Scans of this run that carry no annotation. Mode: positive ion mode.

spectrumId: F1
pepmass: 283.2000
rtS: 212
105.0673: 4
107.0487: 100
108.0518: 9
109.0661: 3
109.1014: 3
121.0640: 6
132.0567: 3
133.0639: 10
134.0623: 4
146.0741: 3
147.0800: 9
189.1276: 35
190.1288: 9
194.0596: 3
221.0509: 3
225.0923: 5
256.0908: 3
265.1538: 4

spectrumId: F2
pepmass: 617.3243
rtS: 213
107.0486: 82
237.0914: 32
285.1725: 30
287.1039: 30
299.1775: 36
307.1814: 40
311.6961: 32
317.1075: 51
348.2047: 30
357.1334: 47
372.0773: 27
375.1479: 27
432.7612: 29
463.2367: 31
500.7773: 37
614.2487: 100
614.7629: 91
615.7482: 32

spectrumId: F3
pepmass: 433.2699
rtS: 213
107.0489: 37
131.0488: 19
133.0632: 9
147.0773: 6
157.0625: 9
171.0807: 7
173.0599: 10
173.0948: 6
174.0666: 6
187.1125: 13
189.1265: 10
223.0953: 8
233.0772: 6
307.1680: 100
308.1705: 33
349.1773: 38
361.1799: 33
379.1863: 10

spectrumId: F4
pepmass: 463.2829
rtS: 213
107.0494: 100
121.0632: 18
129.0705: 18
131.0503: 22
133.0634: 31
145.0650: 26
147.0777: 22
187.1127: 33
189.1260: 30
283.1691: 35
307.1687: 71
319.1649: 16
331.1677: 36
349.1789: 31
350.1829: 29
373.1796: 28
391.1914: 20
409.2009: 25

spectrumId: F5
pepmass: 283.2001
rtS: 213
91.0528: 4
105.0335: 3
107.0484: 100
108.0517: 12
123.0799: 3
133.0640: 13
147.0794: 11
165.0692: 3
189.1276: 18
190.1291: 3
197.0555: 4
207.0812: 3
211.0749: 8
212.0835: 5
225.0908: 3
263.1499: 4
265.1565: 3
281.1523: 15

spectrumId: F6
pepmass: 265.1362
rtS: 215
115.0532: 35
117.0681: 13
127.0580: 9
128.0593: 12
145.0648: 28
147.0429: 10
155.0609: 8
173.0599: 79
174.0605: 9
175.0383: 12
190.0615: 57
191.0649: 8
203.0701: 22
205.0865: 100
206.0880: 18
217.0864: 31
235.0963: 15
265.1397: 12

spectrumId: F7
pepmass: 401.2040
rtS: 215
167.0710: 53
217.0854: 66
218.0897: 35
245.1346: 22
247.0957: 48
254.0615: 20
279.1054: 26
282.0916: 19
291.1020: 25
319.0926: 22
323.1280: 22
330.1096: 32
331.1157: 34
351.1225: 41
367.2263: 20
371.1432: 18
383.1483: 100
384.1504: 19

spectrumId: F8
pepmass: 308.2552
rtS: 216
109.0659: 62
122.0590: 86
123.0660: 62
127.1138: 76
136.0754: 76
137.0831: 65
139.1230: 70
147.9786: 62
150.0926: 70
155.1820: 65
160.9686: 73
169.0538: 62
173.0974: 78
179.1324: 84
220.1326: 70
227.0683: 100
244.1059: 65
256.9728: 70

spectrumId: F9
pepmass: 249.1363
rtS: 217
121.0977: 58
143.9839: 52
144.0340: 52
162.1361: 46
165.0401: 44
166.0428: 81
180.0667: 44
183.0914: 50
186.0653: 61
191.0586: 44
192.0713: 46
194.0603: 54
197.0145: 44
201.0687: 44
203.0630: 100
215.0210: 44
220.0854: 44
227.0923: 52

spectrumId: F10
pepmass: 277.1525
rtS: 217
151.0735: 37
151.1468: 37
173.1629: 43
178.0739: 49
195.0670: 37
209.0486: 40
214.0717: 42
214.1211: 37
215.0844: 75
217.0901: 37
219.0797: 54
229.0632: 35
231.0806: 100
231.1249: 68
239.1796: 49
243.0773: 58
259.1138: 58
261.0951: 37

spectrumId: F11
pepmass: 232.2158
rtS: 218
101.0587: 7
105.0304: 10
106.0863: 100
115.0555: 9
127.1125: 7
135.1163: 8
151.0704: 8
171.1378: 53
172.1435: 12
175.0754: 8
179.0022: 12
186.0788: 8
187.0769: 8
193.1231: 8
196.1041: 8
200.0692: 8
201.0631: 8
214.1782: 12

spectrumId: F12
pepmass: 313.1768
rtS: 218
105.0328: 29
133.0630: 9
147.0457: 13
149.0591: 100
150.0627: 12
189.0676: 9
202.0783: 9
203.0839: 8
211.0765: 29
215.0881: 9
218.0712: 9
237.0902: 28
238.0952: 15
249.1276: 11
253.0850: 31
259.1648: 8
277.1214: 46
295.1327: 27

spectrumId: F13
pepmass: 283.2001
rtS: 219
105.0712: 4
106.9566: 2
107.0492: 100
107.0841: 3
108.0520: 7
121.0648: 3
121.1022: 4
125.0947: 2
133.0637: 10
134.0625: 2
147.0795: 7
175.1140: 3
183.0969: 3
189.1274: 20
190.1283: 5
207.1015: 3
265.1601: 3

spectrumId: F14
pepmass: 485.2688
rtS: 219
98.9838: 70
137.0602: 60
153.0890: 62
190.1283: 62
209.0603: 57
218.1021: 70
245.0960: 62
247.0567: 60
251.0906: 70
261.1106: 57
282.1434: 72
396.2787: 65
421.2298: 60
427.0974: 68
433.2250: 85
452.1486: 68
483.2178: 80
483.2516: 100

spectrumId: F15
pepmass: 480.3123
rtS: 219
107.0487: 27
110.0360: 7
146.0743: 7
147.0810: 10
173.0610: 8
248.1204: 7
251.0950: 7
257.0719: 7
280.1333: 7
283.1685: 100
284.1712: 22
285.1699: 12
309.1114: 7
327.6562: 7
341.1257: 13
444.2364: 7
461.1855: 8
466.1774: 8

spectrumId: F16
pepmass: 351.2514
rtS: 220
115.0513: 19
137.0602: 18
139.0786: 18
149.0569: 18
151.0736: 27
151.0946: 18
164.1194: 32
183.0988: 19
192.1045: 18
199.0358: 21
200.1509: 18
267.2439: 20
272.7518: 18
288.0652: 18
313.1302: 21
335.1482: 33
349.1597: 40
349.1970: 100

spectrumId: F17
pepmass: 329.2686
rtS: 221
105.0337: 40
127.0794: 7
140.0345: 7
143.1145: 8
149.0590: 100
151.0467: 7
151.1078: 7
209.1222: 12
216.0867: 7
244.0316: 8
260.1509: 7
275.1999: 8
279.1963: 16
287.2794: 7
291.1964: 10
295.1898: 13
297.2071: 9
311.0860: 9

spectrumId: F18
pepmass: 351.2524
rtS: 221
137.0251: 22
145.0953: 23
151.0896: 26
153.0864: 22
158.1083: 25
160.9938: 25
179.1064: 24
207.0984: 23
209.9637: 25
226.0785: 23
227.0923: 22
234.1360: 24
263.0916: 39
265.1416: 23
267.1689: 23
332.2134: 30
349.1592: 38
349.1982: 100

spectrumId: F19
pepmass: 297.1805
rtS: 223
99.0792: 19
128.0636: 14
152.0622: 15
153.0684: 20
165.0695: 18
190.0781: 15
199.0758: 42
211.0738: 36
218.0763: 21
219.0816: 17
223.0739: 27
229.0770: 17
231.0855: 15
237.0908: 100
238.0957: 22
257.2473: 18
279.1374: 96
280.1415: 19

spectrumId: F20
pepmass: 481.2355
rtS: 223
119.0867: 60
125.9968: 67
128.0606: 51
141.1187: 100
147.0802: 53
154.9393: 62
188.0993: 51
193.1584: 53
209.1578: 53
223.0752: 60
234.0873: 62
269.1744: 51
275.0911: 51
282.1636: 58
287.1208: 53
299.1528: 51
316.1216: 56
479.2545: 84

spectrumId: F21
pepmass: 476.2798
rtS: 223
133.0880: 8
145.0474: 7
207.1070: 7
209.1147: 7
212.0749: 7
216.1420: 7
219.0776: 9
231.1067: 8
237.0840: 10
239.0967: 6
249.0762: 7
249.1954: 7
279.1346: 9
297.1483: 100
298.1482: 32
299.1544: 11
314.1748: 12
315.1844: 11

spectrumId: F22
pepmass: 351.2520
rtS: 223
108.0428: 11
123.1123: 12
133.0995: 14
151.0930: 12
183.0133: 14
197.0211: 13
238.1597: 13
249.0824: 12
253.0834: 12
255.1721: 20
258.0895: 13
263.0912: 12
315.1985: 12
319.1607: 12
328.0734: 14
333.1163: 12
349.1624: 26
349.1969: 100

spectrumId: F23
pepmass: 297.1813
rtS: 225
99.0801: 12
165.0681: 13
168.0584: 9
189.0704: 9
194.0713: 25
199.0744: 19
211.0733: 20
213.0878: 9
218.0703: 11
219.0801: 15
223.0745: 18
237.0904: 62
238.0921: 17
251.1065: 13
261.1249: 16
279.1378: 100
280.1415: 22
281.1396: 8

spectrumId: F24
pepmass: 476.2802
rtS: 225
99.0442: 4
171.0293: 5
180.0845: 8
194.0741: 5
209.0935: 5
211.0823: 8
219.0767: 6
232.0840: 6
237.0911: 12
251.1177: 8
279.1375: 20
297.1472: 100
298.1527: 22
299.1566: 7
314.1763: 6
353.1072: 5
354.1223: 5
397.1446: 7

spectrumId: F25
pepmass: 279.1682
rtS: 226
115.0527: 31
152.0625: 32
157.0650: 32
165.0708: 36
189.0705: 87
191.0852: 53
199.0740: 93
205.0642: 43
211.0734: 37
218.0713: 37
219.0810: 53
223.0774: 87
224.0824: 34
225.0924: 56
227.0833: 41
237.0916: 100
251.1053: 49
261.1280: 70

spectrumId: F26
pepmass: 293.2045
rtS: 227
123.0783: 26
127.1119: 37
131.0470: 100
132.0523: 36
133.0576: 26
143.0335: 30
199.0744: 53
209.1176: 76
211.0714: 39
217.0959: 27
237.0917: 36
241.0853: 35
251.0254: 29
253.0853: 53
253.1210: 58
275.1981: 39
283.0923: 36
291.1548: 48

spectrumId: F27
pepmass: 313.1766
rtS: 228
105.0329: 16
127.1120: 4
131.0454: 6
149.0594: 100
150.0627: 5
189.1219: 5
193.1566: 6
209.1163: 24
211.0714: 5
211.1679: 5
212.0763: 5
237.0896: 6
251.1010: 4
253.0806: 5
253.1239: 7
284.1436: 4
295.1317: 9
295.1887: 4

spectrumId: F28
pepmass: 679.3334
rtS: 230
141.0879: 5
167.0716: 6
249.0728: 6
250.0622: 5
286.1276: 6
337.1040: 50
338.1062: 13
343.1919: 5
357.1291: 7
363.1846: 7
365.1357: 100
366.1362: 33
367.1425: 10
400.2456: 5
554.8311: 5
602.5726: 5
672.6505: 5
677.3769: 7

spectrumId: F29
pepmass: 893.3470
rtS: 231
145.0650: 16
155.0712: 17
171.0431: 9
189.0545: 10
190.0584: 8
217.0491: 39
231.0632: 20
242.0201: 8
249.0752: 99
250.0800: 9
260.0309: 9
271.0914: 12
275.0540: 100
276.0556: 15
293.0659: 37
331.1170: 21
401.1199: 8
411.1027: 9

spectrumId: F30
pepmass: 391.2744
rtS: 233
105.0303: 9
157.0857: 12
179.1021: 8
189.1095: 14
203.1296: 19
213.1136: 14
217.0828: 8
217.1410: 17
227.1267: 28
231.1228: 17
245.1350: 37
249.0667: 9
282.1664: 9
354.1136: 9
355.2074: 13
373.2227: 100
374.2218: 25
375.2248: 8

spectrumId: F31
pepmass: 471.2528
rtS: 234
107.0489: 7
118.0432: 5
129.0682: 6
130.0436: 8
137.0575: 8
162.0688: 8
165.0665: 6
189.0703: 6
233.0784: 10
235.0728: 18
236.0850: 6
261.1091: 31
262.1126: 5
267.0963: 7
309.1478: 100
310.1522: 21
311.1562: 6
469.1859: 6

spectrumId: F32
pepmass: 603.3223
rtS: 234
185.1064: 5
246.0573: 5
259.0965: 5
261.1095: 23
262.1171: 8
281.1420: 5
289.0948: 5
289.1828: 5
365.1340: 100
366.1367: 40
367.1393: 8
367.1755: 5
368.2405: 5
395.2338: 5
404.2492: 5
409.0813: 5
443.1460: 5
465.7432: 5

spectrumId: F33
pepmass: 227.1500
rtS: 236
95.0469: 21
105.0320: 33
106.0312: 19
125.0946: 26
135.0804: 19
149.0581: 100
151.1125: 26
155.1092: 36
163.0284: 21
167.1103: 18
171.0969: 17
176.1134: 18
191.1456: 21
209.0285: 19
209.1193: 27
209.1514: 52
213.1156: 19
218.1254: 21

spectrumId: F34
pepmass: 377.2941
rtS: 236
121.0605: 9
126.1039: 10
132.9711: 9
150.0634: 9
165.1269: 10
171.1333: 9
191.1053: 10
195.1149: 10
202.1216: 9
217.1423: 48
249.1555: 16
277.1631: 11
288.1425: 10
335.1260: 12
341.2294: 14
343.1884: 11
359.2403: 100
360.2441: 31

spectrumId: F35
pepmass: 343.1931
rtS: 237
97.0617: 5
105.0329: 52
125.0956: 5
137.0949: 5
141.1164: 5
143.0740: 5
149.0940: 5
155.0879: 5
163.0754: 100
164.0779: 15
176.1398: 5
205.1545: 5
249.1791: 5
276.1341: 5
283.0890: 5
287.1713: 5
293.2077: 7
309.2050: 6

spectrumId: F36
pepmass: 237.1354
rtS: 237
105.0332: 61
106.0385: 6
110.0672: 4
122.0588: 3
123.0461: 3
153.1282: 3
157.0601: 3
163.0750: 100
164.0794: 9
167.0640: 4
169.0409: 3
174.1244: 3
185.0508: 4
195.0503: 4
204.0483: 3
218.1195: 3
219.1515: 5
220.1348: 9

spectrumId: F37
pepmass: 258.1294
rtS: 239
105.0333: 41
106.0364: 6
160.9899: 6
163.0753: 100
164.0780: 12
179.0015: 5
197.0087: 5
215.0225: 2
239.1275: 40
240.1299: 10

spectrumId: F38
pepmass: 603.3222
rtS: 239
115.0533: 4
139.0386: 3
181.0123: 4
197.0043: 3
228.0430: 3
236.0840: 3
239.8379: 3
261.1086: 20
262.1118: 6
285.1164: 3
295.0854: 3
296.0938: 3
365.1365: 100
366.1352: 31
367.1414: 4
367.2112: 3
569.3207: 3
592.8708: 3

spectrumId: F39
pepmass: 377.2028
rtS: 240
105.0325: 16
123.0439: 3
149.0592: 4
160.9877: 7
169.0900: 2
197.0111: 5
215.0218: 5
258.1002: 100
259.1041: 4
260.0981: 4
261.0910: 2
277.0751: 3
295.0836: 4
296.0922: 4
296.2409: 2
313.0919: 10
346.1265: 2
375.2088: 2

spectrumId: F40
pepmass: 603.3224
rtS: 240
105.0354: 2
121.0670: 4
165.0885: 3
211.0223: 2
243.0973: 2
248.1420: 2
261.1091: 32
262.1080: 8
265.1092: 2
305.1667: 3
333.0909: 3
337.1052: 2
365.1354: 100
365.2124: 3
366.1375: 27
367.1345: 8
367.2060: 4
433.1821: 4

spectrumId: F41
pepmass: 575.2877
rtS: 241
129.0773: 3
143.1097: 5
183.0429: 3
197.0100: 3
234.0874: 3
259.0890: 3
261.1071: 50
262.1100: 10
263.1100: 3
336.1307: 3
337.1041: 100
338.1077: 15
339.1107: 4
365.1390: 8
366.1306: 3
412.1628: 3
539.3555: 3
555.3000: 3

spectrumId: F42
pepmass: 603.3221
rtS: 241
142.0769: 2
151.0417: 2
184.1016: 2
211.0628: 3
215.1348: 2
228.1722: 2
241.1330: 2
261.1080: 18
262.1132: 4
318.8802: 3
337.1044: 3
365.1360: 100
366.1400: 26
367.1368: 5
393.0986: 2

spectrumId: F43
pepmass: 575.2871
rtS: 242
141.0531: 2
205.0549: 3
210.1366: 2
237.9849: 2
246.0775: 2
249.0665: 2
261.1108: 30
262.1122: 4
295.0548: 2
337.1038: 100
338.1076: 16
339.1064: 4
340.0677: 4
358.0782: 5
365.1301: 3
416.6959: 2
430.1306: 2
463.8960: 2

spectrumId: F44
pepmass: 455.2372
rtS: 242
125.0924: 48
139.0386: 42
216.0631: 40
217.0784: 40
221.1574: 46
245.1414: 46
253.0234: 42
261.1086: 100
262.1072: 73
268.2000: 44
274.1324: 46
279.1688: 44
285.1098: 40
306.0193: 42
334.0905: 52
337.1272: 42
422.2746: 46
453.2670: 63

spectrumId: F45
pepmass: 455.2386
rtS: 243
127.1129: 46
163.1147: 52
173.0529: 48
179.0782: 46
205.0520: 52
224.0346: 50
253.0676: 56
261.1105: 50
275.0680: 54
278.0934: 48
285.1366: 48
299.1809: 77
334.0969: 52
338.1756: 50
411.1461: 52
446.1606: 50
452.2722: 100
453.2080: 94

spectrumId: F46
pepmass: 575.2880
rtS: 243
131.0909: 4
157.1049: 4
160.9917: 7
179.0020: 5
211.0628: 4
215.0186: 7
259.0966: 4
261.1106: 63
262.1104: 15
263.1221: 5
273.1457: 5
337.1038: 100
338.1069: 30
339.1052: 6
340.0699: 13
341.0702: 4
358.0795: 10
573.2650: 6

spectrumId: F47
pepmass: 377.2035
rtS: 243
105.0322: 4
160.9895: 5
173.0482: 3
178.9996: 6
197.0122: 5
197.0800: 3
215.0219: 3
258.1012: 100
259.1048: 4
277.0734: 5
278.0783: 2
295.0862: 12
313.0938: 5

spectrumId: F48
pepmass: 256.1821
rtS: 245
105.0338: 16
106.0363: 2
117.0016: 4
117.0908: 11
123.0428: 3
145.0685: 4
160.9905: 3
163.0756: 100
164.0783: 15
179.0016: 2
197.0132: 3
197.0795: 4
239.1264: 6

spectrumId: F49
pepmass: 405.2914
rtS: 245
171.1029: 31
185.1146: 10
189.1121: 12
209.0918: 9
217.1421: 78
218.1514: 14
227.1274: 24
228.1325: 19
245.1384: 93
246.1432: 12
260.0417: 9
277.1130: 11
290.1594: 8
313.2011: 15
369.2293: 29
370.2286: 18
387.2370: 100
388.2391: 23

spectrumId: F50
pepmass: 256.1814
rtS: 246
105.0332: 23
117.0898: 12
119.0997: 3
133.0950: 3
149.1272: 3
163.0745: 100
164.0757: 10
180.9990: 3
187.1354: 3
191.0542: 4
191.0971: 3
203.1179: 4
215.0240: 5
217.0872: 4
219.2074: 3
234.1209: 3
237.0902: 4
239.1259: 6

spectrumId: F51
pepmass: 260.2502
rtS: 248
105.0344: 26
106.0850: 28
141.0714: 14
147.0673: 13
155.1447: 19
157.0724: 14
165.0936: 13
179.1206: 14
184.1500: 13
193.1002: 14
197.0824: 13
199.1704: 100
200.1722: 40
206.9209: 13
207.1441: 13
231.1035: 14
231.1791: 14
254.8004: 13

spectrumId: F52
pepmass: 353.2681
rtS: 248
102.0665: 36
107.0819: 28
121.0692: 26
135.0886: 43
143.0929: 28
157.1048: 33
165.0912: 30
214.1762: 28
253.0864: 29
293.1826: 33
312.0295: 28
315.1947: 47
321.7337: 38
323.0831: 28
330.8809: 34
333.2005: 28
351.1771: 53
351.2171: 100

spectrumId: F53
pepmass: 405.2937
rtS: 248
109.0993: 11
125.0960: 16
143.1011: 8
149.0882: 11
149.1344: 8
165.1253: 11
171.0991: 15
217.1435: 22
227.1256: 15
229.1419: 30
245.1378: 56
247.0875: 8
313.2046: 9
369.2245: 51
370.2261: 11
385.2550: 8
387.2379: 100
388.2407: 32

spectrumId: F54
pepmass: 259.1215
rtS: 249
88.0738: 85
111.0077: 85
111.0245: 92
123.1210: 100
125.0589: 77
129.0524: 77
130.0866: 88
135.1140: 77
160.9911: 85
162.0600: 85
187.0590: 81
193.0201: 92
213.0546: 88
217.0840: 92
221.1365: 81
231.0914: 96
240.0996: 85
257.0938: 81

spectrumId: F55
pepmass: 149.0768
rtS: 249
105.0330: 100
106.0352: 16
106.0802: 20
129.0207: 15

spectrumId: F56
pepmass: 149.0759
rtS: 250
105.0325: 100
106.0338: 28
107.0799: 12
110.0087: 16
113.0426: 16
123.0792: 12
132.0053: 13

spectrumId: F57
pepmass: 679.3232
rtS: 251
121.0684: 6
131.0864: 10
157.1049: 8
159.0822: 7
219.1454: 7
314.1827: 6
325.0231: 6
331.8691: 6
337.1040: 77
338.1064: 16
365.1337: 100
366.1402: 18
468.1191: 6
482.0816: 6
574.5510: 7
581.3333: 7
591.0472: 6
595.6966: 7

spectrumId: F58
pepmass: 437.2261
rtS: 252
95.0488: 23
105.0731: 19
132.0917: 21
179.0356: 19
195.1002: 19
208.0695: 30
219.0542: 19
235.1329: 61
238.0799: 19
258.1598: 22
302.1387: 19
302.1837: 22
342.1211: 19
365.0960: 20
377.1577: 100
435.1797: 29
435.2390: 60
435.2647: 52

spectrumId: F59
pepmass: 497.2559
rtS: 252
114.1020: 6
135.0763: 6
165.1141: 6
176.1028: 6
207.1699: 8
225.0744: 6
249.0435: 6
259.0945: 10
261.1087: 100
262.1140: 9
337.1020: 10
387.1687: 10
405.2253: 6
417.6907: 7
462.3026: 9
463.2580: 9
481.3092: 6
495.2227: 7

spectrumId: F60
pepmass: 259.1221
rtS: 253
112.9813: 46
115.0746: 48
125.0904: 48
141.0927: 50
163.0309: 48
163.0739: 100
164.0750: 80
181.0925: 48
183.1343: 50
195.0779: 61
216.9757: 54
217.0772: 48
219.0718: 48
222.1637: 46
237.1023: 54
241.1791: 52
257.0991: 50
257.2501: 50

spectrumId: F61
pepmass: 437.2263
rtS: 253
93.0724: 19
128.0628: 18
142.0863: 19
147.1188: 16
153.0912: 16
209.0810: 16
235.1312: 24
246.1478: 17
275.1141: 24
296.1006: 16
309.1249: 16
317.1363: 24
338.0877: 18
377.1571: 100
378.1591: 33
399.0807: 17
435.2357: 40
435.2667: 26

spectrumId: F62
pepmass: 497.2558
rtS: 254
109.0266: 7
121.0648: 7
150.0633: 7
154.0373: 8
215.1492: 9
221.1158: 7
257.1385: 7
259.0927: 95
260.0986: 29
261.1081: 100
262.1112: 24
311.1171: 8
337.0978: 12
338.1718: 8
437.1834: 15
460.2898: 7
461.3285: 8
495.2417: 9

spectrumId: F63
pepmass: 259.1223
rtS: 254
97.1001: 100
137.0564: 61
139.0713: 100
142.0934: 71
150.1364: 63
154.0965: 61
163.0710: 63
164.0783: 76
167.0999: 51
173.1510: 59
178.9983: 56
205.1487: 54
225.1465: 73
227.0609: 61
236.1036: 63
245.0698: 59
245.0986: 61
250.1063: 66

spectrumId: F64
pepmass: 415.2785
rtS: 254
93.0704: 15
97.1008: 29
125.0959: 26
141.1139: 15
171.1020: 45
189.1105: 52
227.1288: 100
228.1270: 19
261.1066: 48
262.1101: 19
263.1445: 18
297.0044: 16
313.1051: 15
320.2021: 22
381.2218: 26
397.2242: 20
399.2390: 19
413.2570: 16

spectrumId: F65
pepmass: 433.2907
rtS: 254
105.0333: 4
108.0924: 4
125.0958: 6
171.0995: 15
172.1140: 4
179.1420: 4
227.1274: 55
228.1276: 16
241.1443: 5
245.1378: 100
246.1397: 17
273.1127: 4
355.1581: 6
397.2209: 33
398.2242: 8
415.2328: 72
416.2348: 29
417.2354: 8

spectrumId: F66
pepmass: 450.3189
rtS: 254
125.0974: 9
149.0616: 10
160.9886: 9
165.0936: 11
171.1020: 24
211.1262: 9
227.1259: 82
228.1296: 19
235.0952: 11
245.1381: 100
246.1423: 44
331.2137: 14
397.2237: 19
398.2248: 12
415.2310: 66
416.2384: 25
417.2399: 9
418.2474: 14

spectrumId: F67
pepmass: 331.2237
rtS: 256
94.0705: 4
105.0321: 33
106.0378: 4
111.0811: 8
121.0998: 4
141.0927: 4
148.9136: 5
149.0596: 100
150.0620: 11
151.1051: 4
153.0814: 5
157.0700: 5
172.0396: 4
177.0900: 13
220.0882: 5
226.2160: 10
227.2214: 9
245.1382: 5

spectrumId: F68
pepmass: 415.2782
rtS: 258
95.0488: 12
97.1008: 29
107.0819: 15
119.0823: 12
125.0962: 18
171.1003: 43
172.1048: 19
189.1118: 36
209.1175: 13
227.1267: 100
235.1393: 12
245.1381: 12
261.1022: 13
338.1828: 13
365.2364: 13
397.2204: 26
398.2268: 20
399.2321: 21

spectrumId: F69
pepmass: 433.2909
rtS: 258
107.0848: 4
111.0793: 3
125.0956: 4
153.0889: 4
171.1008: 10
189.1100: 4
227.1272: 98
228.1308: 13
229.1328: 5
235.1304: 3
245.1374: 64
246.1396: 7
247.1370: 2
397.2221: 41
398.2239: 10
399.2263: 3
415.2325: 100
416.2340: 29

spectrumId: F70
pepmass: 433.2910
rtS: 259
125.0568: 3
125.0940: 8
171.1010: 4
172.1075: 5
173.1341: 4
177.1201: 4
189.1080: 8
227.1271: 83
228.1296: 9
245.1384: 54
246.1432: 7
247.1366: 5
361.2580: 4
397.2231: 45
398.2226: 6
415.2322: 100
416.2350: 30
417.2420: 8

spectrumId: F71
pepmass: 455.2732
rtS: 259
126.0995: 61
159.1575: 50
167.1591: 52
193.0724: 52
221.0628: 61
239.0935: 68
254.1093: 59
261.1066: 100
278.0637: 61
284.1505: 57
295.0504: 52
354.1586: 52
357.2146: 61
368.0920: 80
397.2096: 52
421.2090: 52
437.1758: 55
453.2705: 89

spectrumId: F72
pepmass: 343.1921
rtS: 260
95.0877: 8
105.0327: 26
153.0762: 5
154.9123: 5
155.1053: 5
163.0750: 100
164.0810: 27
165.0803: 8
189.1172: 5
200.0130: 5
237.1021: 6
255.1056: 5
263.0933: 5
281.1544: 5
289.1749: 6
293.2076: 6
327.1823: 6
332.1520: 6

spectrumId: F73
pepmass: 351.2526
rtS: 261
97.0656: 30
122.0733: 29
123.1167: 33
143.1049: 27
147.0803: 30
151.0971: 30
159.1199: 28
177.0460: 29
210.1165: 27
217.1165: 28
219.1014: 33
221.1515: 27
254.1568: 33
285.0978: 42
307.1830: 29
333.2002: 29
348.1084: 29
349.1957: 100

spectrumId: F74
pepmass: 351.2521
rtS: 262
108.0490: 52
109.1025: 50
117.0732: 64
130.0799: 52
135.0840: 50
139.0516: 50
145.0163: 60
149.0956: 55
152.1138: 52
195.0891: 50
195.1474: 55
207.0956: 50
209.0745: 52
209.1147: 52
210.8347: 52
211.1003: 50
238.0616: 57
349.1947: 100

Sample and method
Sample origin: Homo sapiens
Mass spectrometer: maXis
Study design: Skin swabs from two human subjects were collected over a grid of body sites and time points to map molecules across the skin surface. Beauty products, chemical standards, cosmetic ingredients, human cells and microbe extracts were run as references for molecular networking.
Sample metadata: material: skin swab
Title: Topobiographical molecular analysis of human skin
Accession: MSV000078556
